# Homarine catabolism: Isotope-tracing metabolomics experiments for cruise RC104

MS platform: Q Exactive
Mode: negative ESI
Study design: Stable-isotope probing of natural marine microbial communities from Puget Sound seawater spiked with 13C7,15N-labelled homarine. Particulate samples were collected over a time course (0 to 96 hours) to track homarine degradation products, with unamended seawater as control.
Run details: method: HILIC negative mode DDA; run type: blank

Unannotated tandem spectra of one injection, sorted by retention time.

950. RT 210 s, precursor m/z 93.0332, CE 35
strong (>30%): 93.0333
weak (<5%): 65.0133 73.0103 65.9973 74.9895 65.0384 66.0337 64.9463 72.0053

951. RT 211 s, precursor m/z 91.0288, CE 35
strong (>30%): 91.0290
medium (5-30%): 74.9896 50.0024 64.0181 59.9661
weak (<5%): 75.9611 65.0133 59.0126

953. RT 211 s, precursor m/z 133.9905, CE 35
strong (>30%): 80.9639
medium (5-30%): 133.9906
weak (<5%): 79.9560 107.0238

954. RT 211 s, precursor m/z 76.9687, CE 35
strong (>30%): 76.9688
weak (<5%): 59.9840 59.9661

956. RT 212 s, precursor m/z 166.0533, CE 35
strong (>30%): 166.0534 79.9561
weak (<5%): 80.9639

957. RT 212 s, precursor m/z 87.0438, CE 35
strong (>30%): 87.0439
weak (<5%): 72.9348 73.0563 76.6236 68.6667 75.3710 56.8270 64.2247 59.4465 62.3295

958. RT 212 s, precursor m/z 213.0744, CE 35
strong (>30%): 213.0780
medium (5-30%): 64.9690 149.1155 63.9612 147.0998
weak (<5%): 142.0042 141.0005 93.0527 136.0427 92.0493 157.0152 156.0117 137.0464 65.9684 148.1123 146.0966 66.9649

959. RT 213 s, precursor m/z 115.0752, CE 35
strong (>30%): 115.0753 97.9301
medium (5-30%): 71.0491 71.0127 73.0394 80.1066
weak (<5%): 84.9597 103.8500 75.0295

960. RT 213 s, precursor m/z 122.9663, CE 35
strong (>30%): 81.0446 56.9946 82.0286 79.9561
medium (5-30%): 59.9841 65.0132 58.0285 60.9918 102.0460

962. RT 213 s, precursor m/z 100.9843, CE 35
strong (>30%): 56.9946 58.0286
medium (5-30%): 60.9920 61.9870 95.8957 65.9302 84.9501

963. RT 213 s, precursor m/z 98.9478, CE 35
strong (>30%): 98.9478
weak (<5%): 82.9529 73.0900 70.0558 72.9972 52.0452

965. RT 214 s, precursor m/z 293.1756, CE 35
strong (>30%): 221.1542 236.1050 220.1464
medium (5-30%): 293.1777 61.9872 218.8976 71.0126
weak (<5%): 192.1149 146.9647

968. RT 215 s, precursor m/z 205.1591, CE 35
strong (>30%): 205.1593
medium (5-30%): 56.9946
weak (<5%): 166.0535 59.9841 189.1281

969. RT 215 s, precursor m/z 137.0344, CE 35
strong (>30%): 93.0446
medium (5-30%): 137.0346
weak (<5%): 65.9973 66.0338

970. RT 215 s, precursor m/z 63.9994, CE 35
strong (>30%): 63.9994
weak (<5%): 53.7834

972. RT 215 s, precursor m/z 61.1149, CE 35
strong (>30%): 60.9919

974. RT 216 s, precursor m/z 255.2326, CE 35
strong (>30%): 255.2328
weak (<5%): 218.1858

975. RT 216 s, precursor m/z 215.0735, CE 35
strong (>30%): 215.0736
medium (5-30%): 66.9648 149.1156 65.9570 147.0998
weak (<5%): 143.9998 142.9964 93.0527 144.0080 92.0493 159.0110 138.0386 85.0283 139.0416 158.0073 172.0033 64.9690 171.0188 81.9520

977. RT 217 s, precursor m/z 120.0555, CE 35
strong (>30%): 120.0556
medium (5-30%): 79.9561
weak (<5%): 65.0133 61.9872 79.0290 103.9189 108.0792 70.9765

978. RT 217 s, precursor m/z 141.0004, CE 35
strong (>30%): 63.9613 141.0006 74.9925
medium (5-30%): 93.0334 128.0894 82.8880 74.9906 59.9050

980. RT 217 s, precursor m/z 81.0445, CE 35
strong (>30%): 81.0446
medium (5-30%): 65.0133
weak (<5%): 64.0180

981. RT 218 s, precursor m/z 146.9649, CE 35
strong (>30%): 61.9871

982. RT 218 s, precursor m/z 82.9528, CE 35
strong (>30%): 82.9529
medium (5-30%): 66.9580

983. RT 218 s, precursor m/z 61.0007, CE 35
strong (>30%): 60.9919

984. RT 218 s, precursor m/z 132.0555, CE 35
strong (>30%): 91.0289 132.0556 67.0289
medium (5-30%): 105.0447 81.0446 65.0134 93.0001 50.0025 64.0180 77.0133
weak (<5%): 90.0334 60.9986

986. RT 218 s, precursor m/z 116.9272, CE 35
strong (>30%): 116.9274
medium (5-30%): 99.9246
weak (<5%): 90.0085

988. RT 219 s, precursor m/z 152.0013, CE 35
strong (>30%): 79.9562 88.0392 152.0014
medium (5-30%): 80.9639 83.0125 109.0285 122.0360 110.0712
weak (<5%): 110.0347 108.0444 81.0446 109.0396 96.9587 119.0651

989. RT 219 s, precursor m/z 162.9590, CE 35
strong (>30%): 56.9946 122.9665 121.0509 140.9771
medium (5-30%): 136.0507 82.0398 162.9594
weak (<5%): 95.0603 61.9872 65.0134

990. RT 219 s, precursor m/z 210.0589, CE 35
strong (>30%): 210.0589 141.0005 156.0116
medium (5-30%): 64.9690 63.9612 92.0492
weak (<5%): 124.9901 146.0965 183.0671

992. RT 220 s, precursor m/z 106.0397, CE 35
strong (>30%): 106.0398
medium (5-30%): 65.0133 64.0180
weak (<5%): 59.9953 79.0289

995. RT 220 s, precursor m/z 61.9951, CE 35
strong (>30%): 61.9871 61.9952
weak (<5%): 60.9919

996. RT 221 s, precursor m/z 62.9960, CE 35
strong (>30%): 62.9961
weak (<5%): 60.9919

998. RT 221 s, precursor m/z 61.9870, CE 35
strong (>30%): 61.9872 61.9952
weak (<5%): 60.9919

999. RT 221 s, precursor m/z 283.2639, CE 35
strong (>30%): 283.2642
weak (<5%): 217.8535

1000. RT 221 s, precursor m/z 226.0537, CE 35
strong (>30%): 57.0334 156.0116 226.0540 141.0005
medium (5-30%): 61.9872 219.2301 92.0495
weak (<5%): 63.9614 72.9436 93.0334 73.0738 53.0011 125.8993

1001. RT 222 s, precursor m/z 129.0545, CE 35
strong (>30%): 59.0126 129.0545

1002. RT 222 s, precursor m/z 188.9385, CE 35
strong (>30%): 188.9387 56.9946 83.0490
medium (5-30%): 59.9841 145.0497 81.0333 162.9591
weak (<5%): 79.9561 147.0667 106.0399 83.0123

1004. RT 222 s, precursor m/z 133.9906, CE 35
strong (>30%): 80.9640
medium (5-30%): 133.9906
weak (<5%): 107.0239

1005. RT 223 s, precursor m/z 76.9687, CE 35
strong (>30%): 76.9688
medium (5-30%): 59.9841
weak (<5%): 59.9661

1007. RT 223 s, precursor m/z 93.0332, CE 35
strong (>30%): 93.0333
weak (<5%): 73.0102 65.0133 65.9974 66.0336 74.9895 65.0384 66.0167

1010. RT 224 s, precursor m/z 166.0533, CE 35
strong (>30%): 166.0535 79.9561
weak (<5%): 80.9639

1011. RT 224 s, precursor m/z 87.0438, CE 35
strong (>30%): 87.0439
weak (<5%): 80.0285 79.9691 56.9428

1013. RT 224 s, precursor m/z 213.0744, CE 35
strong (>30%): 213.0781
medium (5-30%): 64.9691 149.1156 63.9612 147.0999 142.0042
weak (<5%): 93.0527 141.0006 92.0494 136.0428 157.0153 65.9685 137.0463 156.0115 148.1124 66.9649 146.0968

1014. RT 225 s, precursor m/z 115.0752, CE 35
strong (>30%): 115.0753
medium (5-30%): 97.9302 71.0491 73.0395 71.0127 81.0058 62.9426

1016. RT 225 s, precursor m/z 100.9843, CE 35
strong (>30%): 56.9945 60.9919 58.0285
medium (5-30%): 84.9501 87.1059

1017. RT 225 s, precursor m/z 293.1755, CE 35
strong (>30%): 221.1543 236.1051 220.1464
medium (5-30%): 293.1776 61.9871 71.0126 192.1149
weak (<5%): 221.2317 146.9649

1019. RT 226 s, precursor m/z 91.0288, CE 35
strong (>30%): 91.0289
medium (5-30%): 74.9896 50.0024 64.0180
weak (<5%): 75.9609 59.9661 65.0132 61.0306

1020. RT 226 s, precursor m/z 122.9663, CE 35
strong (>30%): 81.0446 56.9946 82.0286 79.9562
medium (5-30%): 95.0126 59.9841 58.0286 60.9918 52.8967

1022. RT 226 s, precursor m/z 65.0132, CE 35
strong (>30%): 65.0133
weak (<5%): 64.0055 64.9690 63.9612

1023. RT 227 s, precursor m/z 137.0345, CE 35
strong (>30%): 93.0446
medium (5-30%): 79.9561 137.0346
weak (<5%): 64.9690

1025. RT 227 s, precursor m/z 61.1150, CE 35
strong (>30%): 60.9919
